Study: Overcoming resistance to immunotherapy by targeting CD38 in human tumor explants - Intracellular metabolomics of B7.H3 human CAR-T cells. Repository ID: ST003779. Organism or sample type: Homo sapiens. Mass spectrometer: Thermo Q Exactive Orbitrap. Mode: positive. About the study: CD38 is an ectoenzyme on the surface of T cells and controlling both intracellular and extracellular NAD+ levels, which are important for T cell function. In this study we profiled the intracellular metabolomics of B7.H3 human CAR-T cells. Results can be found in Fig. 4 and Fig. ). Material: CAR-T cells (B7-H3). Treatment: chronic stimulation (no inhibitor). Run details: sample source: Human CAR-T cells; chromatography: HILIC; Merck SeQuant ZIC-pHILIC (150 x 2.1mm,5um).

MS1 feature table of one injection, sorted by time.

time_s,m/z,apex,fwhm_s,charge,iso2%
97,790.574,9.2e5,14,1,-
97,680.481,9.2e5,13,1,-
97,774.545,7.8e5,14,1,-
97,531.276,7.2e5,10,1,-
97,548.302,6.2e5,13,-,-
97,719.579,6.0e5,14,1,-
97,554.177,5.8e5,10,-,-
97,792.554,5.6e5,13,1,-
97,684.203,4.9e5,10,1,51
97,776.233,4.6e5,12,3,-
97,780.590,4.0e5,13,1,-
97,777.233,4.0e5,12,-,-
97,836.546,3.6e5,13,1,-
97,862.630,3.5e5,15,-,-
97,758.222,3.3e5,14,-,-
97,538.521,3.0e5,14,-,-
97,759.222,2.7e5,9,1,-
97,764.520,2.6e5,6,-,-
97,692.559,2.4e5,13,-,-
98,820.622,1.5e6,13,-,-
98,371.102,6.9e5,10,1,-
98,706.539,6.5e5,16,1,-
98,822.636,6.2e5,13,1,-
98,800.616,6.0e5,12,1,-
98,773.589,5.8e5,17,-,-
98,610.185,4.0e5,13,1,57
98,463.131,3.3e5,10,-,-
98,779.577,3.2e5,9,-,-
98,824.616,2.7e5,8,-,-
98,381.298,2.6e5,15,-,-
98,644.495,2.4e5,6,-,-
98,586.542,2.4e5,10,-,-
99,832.586,2.2e6,12,1,-
99,746.570,1.7e6,16,1,15
99,818.607,1.5e6,14,1,-
99,744.591,1.5e6,16,1,-
99,768.553,1.4e6,16,1,24
99,814.632,1.4e6,17,1,-
99,780.554,1.4e6,13,1,-
99,772.621,1.1e6,15,1,-
99,774.600,9.4e5,15,1,-
99,424.364,9.3e5,13,1,-
99,223.064,8.1e5,16,-,-
99,468.391,7.6e5,16,-,-
99,796.584,7.0e5,14,1,-
99,816.590,6.1e5,10,1,-
99,730.540,6.0e5,15,1,-
99,512.417,5.9e5,14,-,-
99,722.510,5.3e5,13,1,-
99,474.310,5.2e5,13,-,-
99,482.406,4.8e5,15,-,-
99,798.599,4.7e5,16,1,-
99,518.336,4.4e5,12,-,-
99,856.586,4.3e5,12,1,-
99,742.575,3.9e5,13,-,-
99,664.459,3.8e5,12,-,-
99,830.569,3.8e5,10,1,-
99,822.601,3.7e5,17,-,-
99,394.353,3.6e5,20,-,-
99,84.508,3.5e5,16,-,-
99,718.538,3.5e5,13,-,-
99,548.347,3.5e5,13,-,-
99,858.600,3.4e5,16,-,-
99,804.554,3.4e5,10,-,-
99,502.318,3.4e5,13,-,-
99,600.470,3.3e5,16,-,-
99,790.539,3.2e5,13,-,-
99,854.571,3.0e5,8,-,-
99,688.610,3.0e5,20,-,-
99,824.652,2.9e5,10,-,-
99,90.066,2.9e5,10,-,-
99,190.072,2.8e5,12,-,-
99,754.539,2.8e5,9,-,-
99,89.842,2.8e5,12,-,-
99,84.621,2.6e5,10,-,-
99,820.585,2.5e5,8,-,-
99,864.647,2.4e5,13,-,-
99,359.316,2.4e5,16,-,-
99,87.511,2.3e5,12,-,-
99,451.289,2.2e5,12,-,-
99,881.593,2.2e5,9,-,-
99,485.290,2.2e5,12,-,-
100,718.575,1.7e6,16,-,-
100,450.380,1.4e6,14,1,-
100,460.295,1.1e6,12,1,-
100,389.112,8.5e5,13,1,-
100,744.555,7.5e5,18,1,-
100,184.074,6.8e5,16,-,-
100,756.554,5.8e5,15,1,-
100,764.559,5.7e5,12,1,-
100,84.509,5.4e5,15,-,-
100,753.562,5.1e5,18,1,-
100,87.400,5.0e5,15,-,-
100,660.579,4.1e5,13,-,-
100,691.528,3.8e5,8,-,-
100,611.160,3.5e5,9,-,-
100,546.401,3.1e5,9,-,-
100,592.374,3.0e5,12,-,-
100,861.620,3.0e5,14,-,-
100,430.284,2.9e5,9,-,-
100,350.327,2.9e5,12,-,-
100,363.311,2.6e5,12,-,-
100,319.285,2.6e5,10,-,-
100,86.952,2.6e5,10,-,-
100,421.223,2.4e5,6,-,-
101,742.637,1.4e6,9,1,-
101,772.585,1.2e6,15,-,-
101,713.610,1.2e6,9,-,-
101,415.342,1.1e6,10,-,-
101,766.537,9.5e5,16,1,-
101,452.285,9.2e5,14,-,-
101,504.321,8.7e5,10,1,-
101,297.083,8.5e5,15,-,-
101,675.544,8.2e5,16,1,-
101,390.322,7.8e5,15,1,-
101,821.626,7.7e5,14,-,-
101,380.337,7.6e5,12,-,-
101,716.559,7.3e5,17,1,-
101,813.684,6.0e5,21,1,-
101,455.335,5.9e5,17,-,-
101,336.311,5.8e5,9,-,-
101,480.316,5.4e5,13,-,-
101,438.380,5.3e5,15,-,-
101,777.562,4.9e5,12,-,-
101,556.442,4.7e5,10,-,-
101,433.353,4.2e5,12,-,-
101,341.305,4.0e5,16,-,-
101,729.591,3.9e5,17,-,-
101,678.480,3.6e5,9,-,-
101,590.427,3.4e5,9,-,-
101,634.454,3.4e5,13,-,-
101,712.528,3.4e5,12,-,-
101,811.669,3.3e5,17,-,-
101,87.398,3.3e5,16,-,-
101,720.555,3.0e5,15,-,-
101,741.640,3.0e5,6,-,-
101,78.174,2.7e5,8,-,-
101,690.541,2.7e5,15,-,-
101,688.521,2.5e5,8,-,-
101,84.285,2.5e5,10,-,-
101,740.559,2.3e5,13,-,-
101,813.549,2.3e5,10,-,-
101,353.267,2.2e5,16,-,-
102,701.560,2.2e6,15,1,-
102,427.304,1.7e6,17,1,-
102,355.285,1.2e6,14,1,-
102,405.322,1.2e6,14,1,-
102,313.274,9.3e5,14,1,-
102,685.578,9.0e5,10,-,-
102,406.244,6.8e5,14,-,-
102,415.183,6.6e5,16,-,-
102,798.534,6.3e5,12,1,-
102,373.295,5.9e5,14,-,-
102,343.154,5.1e5,16,-,-
102,416.268,4.7e5,13,-,-
102,689.559,4.7e5,16,-,-
102,331.285,4.6e5,14,-,-
102,418.244,3.8e5,13,-,-
102,432.208,3.6e5,15,-,-
102,295.227,3.5e5,22,-,-
102,505.412,3.2e5,7,-,-
102,526.432,3.1e5,14,-,-
102,401.342,2.7e5,16,-,-
104,85.076,1.8e6,5,-,-
104,133.065,3.7e5,16,-,-
105,453.168,7.0e5,18,-,-
105,404.302,2.9e5,9,-,-
105,369.183,2.7e5,8,-,-
106,770.502,1.2e6,13,1,-
106,295.118,1.1e6,15,-,-
106,327.008,1.0e6,14,-,-
106,275.113,5.7e5,14,-,-
106,299.149,3.5e5,13,-,-
106,769.505,3.0e5,10,-,-
106,299.258,3.0e5,13,-,-
106,398.276,2.4e5,9,-,-
107,352.161,1.9e6,12,1,-
107,441.208,1.7e6,17,1,-
107,362.291,1.5e6,14,-,-
107,397.202,1.1e6,17,1,-
107,345.264,1.0e6,14,1,-
107,535.217,9.4e5,15,-,-
107,107.086,9.0e5,16,-,-
107,367.246,8.8e5,15,-,-
107,457.240,7.8e5,16,-,-
107,243.183,7.8e5,15,-,-
107,305.175,7.4e5,16,-,-
107,322.201,4.5e5,13,-,-
107,440.213,4.5e5,16,-,-
107,596.365,4.3e5,8,-,-
107,404.219,4.0e5,13,-,-
107,488.302,3.9e5,13,-,-
107,105.070,3.7e5,14,-,-
107,331.003,3.6e5,12,-,-
107,544.365,3.3e5,15,-,-
107,253.217,3.2e5,9,-,-
107,409.180,3.2e5,9,-,-
107,585.318,2.9e5,15,-,-
107,614.572,2.7e5,18,-,-
108,473.265,2.0e6,14,1,-
108,119.083,1.5e6,5,-,-
108,487.281,1.5e6,10,-,-
108,360.181,9.5e5,9,1,-
108,343.188,7.5e5,12,-,-
108,369.352,7.4e5,28,-,-
108,524.373,5.9e5,20,-,-
108,271.227,4.6e5,13,-,-
108,448.329,4.4e5,13,-,-
108,241.144,3.5e5,13,-,-
108,395.277,3.5e5,18,-,-
108,421.318,3.4e5,10,-,-
108,446.254,3.3e5,14,-,-
108,329.269,3.1e5,12,-,-
108,313.238,3.0e5,18,-,-
108,98.984,2.9e5,14,-,-
108,369.264,2.8e5,13,-,-
108,297.243,2.5e5,18,-,-
109,329.005,9.5e5,14,-,-
109,518.276,7.9e5,17,1,-
109,299.162,6.2e5,9,-,-
109,522.358,5.5e5,15,-,-
109,502.281,4.8e5,15,-,-
109,171.138,4.5e5,13,-,-
109,544.341,4.3e5,18,-,-
109,307.189,3.9e5,20,-,-
109,335.220,3.9e5,25,-,-
109,442.338,3.5e5,13,-,-
109,115.076,2.8e5,27,-,-
109,340.233,2.7e5,9,-,-
109,572.335,2.6e5,7,-,-
109,169.123,2.6e5,19,-,-
109,398.242,2.4e5,13,-,-
111,105.034,1.4e6,20,-,-
111,276.196,7.0e5,14,-,-
111,307.154,6.9e5,10,-,-
111,519.186,6.7e5,16,-,-
111,578.376,5.0e5,12,-,-
111,298.165,4.2e5,17,-,-
111,285.206,3.7e5,14,-,-
111,280.137,3.7e5,20,-,-
111,275.128,3.7e5,15,-,-
111,318.191,3.3e5,16,-,-
111,367.269,3.2e5,9,-,-
111,349.198,3.0e5,13,-,-
111,363.294,3.0e5,12,-,-
111,238.180,3.0e5,10,-,-
111,277.200,2.9e5,9,-,-
111,396.202,2.5e5,6,-,-
111,321.167,2.3e5,16,-,-
111,211.133,2.2e5,10,-,-
112,162.076,2.3e6,10,-,-
112,316.212,1.4e6,13,1,-
112,517.292,9.3e5,12,-,-
112,384.296,8.4e5,12,-,-
112,279.180,4.8e5,8,-,-
112,240.121,4.5e5,10,-,-
112,267.196,4.1e5,18,-,-
112,147.040,3.8e5,9,-,-
112,290.171,3.6e5,10,-,-
112,299.222,3.5e5,12,-,-
112,235.165,3.5e5,9,-,-
112,293.197,3.0e5,6,-,-
112,360.239,2.8e5,8,-,-
112,354.249,2.3e5,8,-,-
112,254.175,2.2e5,19,-,-
113,534.350,6.2e5,12,-,-
113,244.227,6.0e5,14,-,-
113,269.139,5.4e5,18,-,-
113,326.254,4.0e5,9,-,-
113,235.154,3.9e5,9,-,-
113,288.254,3.5e5,15,-,-
113,297.134,3.4e5,22,-,-
113,269.211,3.3e5,16,-,-
113,181.123,3.0e5,15,-,-
113,267.159,2.9e5,14,-,-
113,288.290,2.7e5,15,-,-
113,622.401,2.6e5,13,-,-
113,343.212,2.5e5,7,-,-
113,364.151,2.5e5,10,-,-
113,253.162,2.4e5,8,-,-
113,320.170,2.4e5,7,-,-
114,309.227,2.1e6,9,1,-
114,239.128,8.4e5,10,-,-
114,367.133,7.5e5,9,-,-
114,225.149,3.9e5,16,-,-
114,137.096,2.8e5,21,-,-
114,209.154,2.4e5,16,-,-
114,224.056,2.3e5,5,-,-
114,193.159,2.3e5,9,-,-
114,211.170,2.3e5,15,-,-
115,390.072,1.1e6,9,-,-
115,192.139,1.0e6,10,-,-
115,296.132,8.3e5,13,-,-
115,490.323,6.3e5,13,-,-
115,101.060,3.8e5,10,-,-
115,318.301,2.6e5,15,-,-
116,113.060,9.8e5,8,-,-
116,163.133,8.3e5,10,-,-
116,446.297,7.7e5,10,-,-
116,496.341,7.1e5,21,-,-
116,302.306,4.1e5,22,-,-
116,221.139,4.1e5,7,-,-
116,255.159,3.7e5,10,-,-
116,229.199,3.3e5,23,-,-
116,257.058,3.2e5,10,-,-
116,200.165,3.0e5,51,-,-
116,207.160,3.0e5,8,-,-
116,153.091,2.9e5,21,-,-
116,263.196,2.8e5,7,-,-
116,331.209,2.5e5,8,-,-
116,164.107,2.5e5,9,-,-
116,171.102,2.3e5,15,-,-
117,111.092,2.2e6,5,-,-
117,163.098,2.0e6,5,-,-
117,126.103,1.9e6,5,-,-
117,152.082,1.8e6,5,-,-
117,125.082,1.7e6,5,-,-
117,126.066,1.7e6,5,-,-
117,179.093,1.6e6,5,-,-
117,180.066,1.6e6,8,-,-
117,193.109,1.5e6,7,-,-
117,181.109,1.5e6,7,-,-
117,113.071,1.4e6,5,-,-
117,149.082,1.4e6,5,-,-
117,167.093,1.4e6,7,-,-
117,138.066,1.4e6,5,-,-
117,155.093,1.3e6,9,-,-
117,139.098,1.3e6,6,-,-
117,128.082,1.3e6,6,-,-
117,115.087,1.3e6,6,-,-
117,165.114,1.3e6,5,-,-
117,169.109,1.3e6,7,-,-
117,123.067,1.3e6,6,-,-
117,127.087,1.3e6,5,-,-
117,168.114,1.2e6,6,-,-
117,138.103,1.2e6,5,-,-
117,150.103,1.2e6,7,-,-
117,156.077,1.2e6,6,-,-
117,165.077,1.2e6,8,-,-
117,114.066,1.2e6,6,-,-
117,142.098,1.2e6,9,-,-
117,175.098,1.2e6,6,-,-
117,144.113,1.0e6,6,-,-
117,164.093,1.0e6,5,-,-
117,117.066,9.2e5,7,-,-
117,148.087,8.8e5,5,-,-
117,191.093,8.5e5,6,-,-
117,109.076,7.7e5,6,-,-
117,139.087,7.4e5,6,-,-
117,217.108,6.6e5,8,-,-
117,150.066,6.5e5,3,-,-
117,168.077,6.1e5,5,-,-
117,263.127,5.5e5,8,-,-
117,134.072,5.5e5,8,-,-
117,219.124,5.3e5,5,-,-
117,402.271,4.8e5,12,-,-
117,159.113,4.8e5,19,-,-
117,236.150,4.3e5,7,-,-
117,249.148,3.1e5,10,-,-
117,203.139,3.0e5,7,-,-
117,238.093,2.8e5,6,-,-
117,91.053,2.6e5,12,-,-
119,211.097,1.9e6,9,-,-
119,233.079,1.1e6,9,-,-
119,249.160,8.2e5,12,-,-
119,564.360,7.1e5,12,-,-
119,273.167,5.0e5,9,-,-
119,608.387,4.3e5,12,-,-
119,387.130,3.1e5,12,-,-
119,195.138,3.0e5,16,-,-
119,274.084,2.4e5,9,-,-
120,371.327,1.8e6,16,1,-
120,520.334,1.1e6,10,1,-
120,398.115,6.5e5,8,-,-
120,505.213,5.2e5,8,-,-
120,239.176,4.9e5,19,-,-
120,117.055,4.9e5,7,-,-
120,161.042,4.6e5,5,-,-
120,272.259,4.1e5,14,-,-
120,336.156,3.9e5,10,-,-
120,223.115,3.8e5,10,-,-
120,324.166,3.5e5,6,-,-
120,268.264,2.6e5,9,-,-
121,103.087,2.2e6,6,-,-
121,210.149,1.8e6,12,1,-
121,476.307,1.3e6,12,1,-
121,189.070,1.3e6,8,-,-
121,220.134,7.4e5,9,-,-
121,91.054,6.7e5,7,-,-
121,315.145,6.0e5,20,-,-
121,142.032,5.7e5,7,-,-
121,331.140,5.6e5,23,-,-
121,379.070,5.6e5,7,-,-
121,259.119,4.2e5,17,-,-
121,256.127,3.7e5,9,-,-
121,358.244,3.0e5,9,-,-
121,177.128,2.9e5,13,-,-
121,652.413,2.8e5,13,-,-
121,207.138,2.6e5,16,-,-
122,307.111,2.2e6,9,1,-
